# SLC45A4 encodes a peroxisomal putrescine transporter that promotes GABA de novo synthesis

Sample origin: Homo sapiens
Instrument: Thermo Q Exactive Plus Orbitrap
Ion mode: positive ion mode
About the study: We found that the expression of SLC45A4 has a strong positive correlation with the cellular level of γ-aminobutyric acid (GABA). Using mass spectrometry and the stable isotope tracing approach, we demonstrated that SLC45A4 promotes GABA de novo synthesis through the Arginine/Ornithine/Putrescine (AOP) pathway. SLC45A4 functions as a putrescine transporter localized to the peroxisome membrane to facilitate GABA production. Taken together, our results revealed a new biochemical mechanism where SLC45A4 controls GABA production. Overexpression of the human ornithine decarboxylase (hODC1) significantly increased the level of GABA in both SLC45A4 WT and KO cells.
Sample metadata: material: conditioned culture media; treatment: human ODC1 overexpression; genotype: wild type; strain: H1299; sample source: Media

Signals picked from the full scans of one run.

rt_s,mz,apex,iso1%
374,414.955,5.8e5,-
374,518.967,1.5e6,-
374,550.950,1.1e6,-
374,106.972,1.1e6,-
374,105.027,7.9e5,-
374,305.157,6.2e5,18
374,600.970,5.7e5,-
374,187.078,5.3e5,-
374,542.928,4.8e5,-
374,508.991,4.4e5,-
374,269.142,4.2e5,-
374,215.986,3.0e5,-
374,540.949,1.6e6,11
374,480.927,9.1e5,-
374,104.959,8.3e5,-
374,144.985,6.1e5,-
374,624.931,4.8e5,-
374,329.007,3.4e5,-
374,728.915,3.3e5,-
375,398.924,8.9e5,-
375,376.942,2.0e6,-
375,128.954,2.9e7,1
375,250.949,4.0e6,4
375,105.043,2.6e6,-
375,332.952,1.7e6,-
375,294.939,1.2e6,-
375,261.131,9.8e5,15
375,436.964,4.9e5,-
375,520.946,4.8e5,-
376,105.026,6.0e5,-
376,187.075,4.1e5,-
376,144.985,4.5e5,-
376,460.925,3.3e5,-
377,104.959,6.3e5,-
377,176.055,3.7e5,-
378,210.957,2.2e6,-
378,280.954,1.8e6,-
378,316.921,1.1e6,-
378,365.136,9.6e5,27
378,217.105,2.4e6,-
378,261.110,6.6e5,16
378,272.957,5.6e5,-
378,273.167,3.9e5,-
378,378.921,3.8e5,-
378,173.079,3.1e6,6
378,219.110,5.2e5,-
378,201.073,4.4e5,-
379,215.126,1.1e6,13
379,247.004,3.5e5,-
379,241.973,3.2e5,-
379,139.012,2.9e5,-
379,171.063,2.9e5,-
379,152.203,4.8e6,-
379,215.089,3.2e5,-
379,245.100,3.2e5,-
380,168.946,1.3e6,-
380,296.918,6.5e5,-
380,318.900,5.2e5,-
380,274.910,5.0e5,-
380,234.918,1.4e6,-
380,151.197,1.4e6,-
380,239.978,7.0e5,-
380,380.901,4.1e5,-
381,129.139,1.2e6,-
381,153.206,4.1e5,-
381,146.165,2.0e7,0
381,152.203,5.3e6,4
381,147.169,1.7e6,5
381,150.179,1.3e6,-
381,619.882,3.5e5,-
381,112.113,4.9e5,-
383,180.979,3.4e5,-
396,132.077,5.0e5,-
396,86.061,3.5e5,-
396,132.066,3.9e6,-
396,176.140,5.4e5,-
399,90.056,3.7e5,-
408,151.109,9.7e5,-
409,165.051,8.2e5,-
410,181.029,3.3e6,-
410,140.002,5.5e5,-
410,114.103,4.2e5,-
410,202.994,4.1e5,-
411,139.988,3.5e5,-
411,200.023,6.4e5,-
411,194.118,5.3e5,-
413,199.001,7.3e6,-
413,200.997,2.8e6,-
413,241.050,5.9e5,-
413,176.997,3.9e5,-
414,537.879,1.1e6,-
415,571.933,5.8e6,19
415,554.906,4.7e6,19
415,569.938,1.1e6,18
415,175.001,9.5e5,-
415,552.911,8.4e5,18
415,578.906,6.0e5,22
415,200.005,4.9e5,-
415,222.055,4.7e5,-
415,129.066,3.8e5,-
415,588.959,3.5e5,20
415,337.105,4.0e5,-
416,365.136,4.0e5,-
417,102.056,3.3e5,-
418,383.204,1.6e6,-
418,379.253,3.5e5,-
419,378.249,1.7e6,-
419,120.066,1.6e6,5
419,361.222,1.1e6,-
421,384.208,3.3e5,-
426,162.907,3.7e5,-
435,181.994,4.7e5,-
446,131.118,3.6e5,-
446,166.054,3.7e5,-
451,171.077,1.2e6,8
451,147.077,8.3e7,6
451,130.050,2.8e7,-
451,169.059,9.2e6,6
451,84.045,6.0e6,-
451,101.071,1.7e6,-
451,191.041,1.6e6,5
451,185.033,6.7e5,8
451,148.074,6.5e5,-
451,151.048,4.1e5,-
451,337.110,3.4e5,-
451,152.032,2.9e5,-
452,419.276,4.4e5,-
453,131.053,1.6e6,3
453,85.048,3.0e5,-
462,106.050,6.3e5,-
471,133.061,3.3e6,-
472,177.025,4.4e5,-
502,152.203,1.4e6,-
503,156.077,7.7e5,-
505,225.149,3.7e5,-
515,128.954,3.4e5,-
519,157.134,2.4e6,9
522,162.907,3.2e5,-
526,148.061,8.0e6,6
526,130.050,1.1e6,6
526,192.025,3.9e5,-
526,102.056,3.5e5,-
526,208.044,2.9e5,-
527,146.165,7.1e6,8
527,84.045,5.9e5,-
527,129.139,4.0e5,8
527,152.203,1.7e6,4
527,151.197,5.0e5,-
527,150.179,4.3e5,-
529,176.140,4.5e5,-
537,134.045,4.7e5,-
566,257.100,3.1e5,-
571,147.077,7.5e5,6
573,142.939,1.2e6,-
573,262.888,6.6e5,-
573,257.933,4.5e5,-
575,183.965,3.3e5,-
586,202.084,3.6e5,-
588,383.204,1.4e6,-
605,241.031,5.7e5,-
614,181.994,3.3e5,-
647,152.203,5.1e5,-
647,181.139,3.0e7,0
647,175.119,3.4e6,7
650,180.136,1.3e6,-
651,182.136,4.3e5,-
651,146.165,2.2e6,8
651,127.098,3.1e5,-
652,130.098,7.1e5,-
652,135.114,6.5e6,-
652,132.115,2.5e6,-
652,203.121,9.6e5,-
653,151.109,3.9e5,-
653,134.131,6.3e5,-
655,419.276,3.9e5,24
656,117.104,6.4e5,-
657,74.079,5.9e5,-
671,117.104,3.5e5,-
675,138.114,4.5e5,-
675,139.135,1.3e6,7
676,122.109,5.1e5,-
693,130.087,4.1e5,-
693,147.113,1.3e6,7
695,84.081,3.1e5,-
773,146.165,2.9e6,8
773,152.203,6.6e5,9
788,154.073,8.3e5,-
931,128.954,3.7e5,-
933,176.140,3.5e5,-
933,152.203,1.1e6,-
937,270.155,3.9e5,-
938,165.051,8.5e5,-
938,152.203,1.3e6,4
938,257.100,4.1e5,-
938,150.179,3.6e5,-
939,151.197,4.3e5,-
939,129.139,3.0e5,-
939,146.165,6.0e6,8
939,209.102,4.8e5,-
939,226.129,2.9e5,-
